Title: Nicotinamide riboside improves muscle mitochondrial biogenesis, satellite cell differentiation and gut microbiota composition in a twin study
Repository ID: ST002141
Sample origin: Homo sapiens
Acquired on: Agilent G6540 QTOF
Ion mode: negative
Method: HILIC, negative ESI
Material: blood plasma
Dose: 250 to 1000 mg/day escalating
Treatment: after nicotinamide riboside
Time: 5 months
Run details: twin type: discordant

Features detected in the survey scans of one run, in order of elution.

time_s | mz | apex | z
111 | 520.998 | 1.0e3 | -
111 | 500.992 | 1.0e3 | -
111 | 372.995 | 1.0e3 | -
111 | 606.998 | 9.6e2 | -
111 | 769.006 | 8.6e2 | -
111 | 549.000 | 8.3e2 | -
111 | 694.998 | 7.7e2 | -
112 | 701.001 | 1.1e3 | -
112 | 544.994 | 1.0e3 | -
112 | 316.992 | 9.3e2 | -
112 | 540.999 | 8.2e2 | -
112 | 815.006 | 7.9e2 | -
112 | 901.008 | 7.8e2 | -
112 | 556.997 | 1.0e3 | -
112 | 575.001 | 9.9e2 | -
112 | 712.992 | 9.8e2 | -
112 | 496.999 | 9.5e2 | -
112 | 484.995 | 8.9e2 | -
112 | 675.000 | 8.7e2 | -
112 | 442.991 | 8.6e2 | -
112 | 412.997 | 8.5e2 | -
112 | 558.995 | 8.2e2 | -
112 | 508.993 | 8.2e2 | -
112 | 630.997 | 7.7e2 | -
113 | 412.990 | 1.1e3 | -
113 | 384.992 | 1.1e3 | -
113 | 398.995 | 1.1e3 | -
113 | 474.995 | 9.8e2 | -
113 | 338.997 | 8.8e2 | -
113 | 595.000 | 8.5e2 | -
113 | 747.003 | 8.3e2 | -
113 | 495.004 | 8.1e2 | -
113 | 392.980 | 8.1e2 | -
114 | 444.991 | 1.2e3 | -
114 | 324.993 | 1.2e3 | -
114 | 332.998 | 1.2e3 | -
114 | 334.994 | 9.4e2 | -
114 | 428.989 | 9.4e2 | -
114 | 601.003 | 9.3e2 | -
114 | 320.999 | 8.8e2 | -
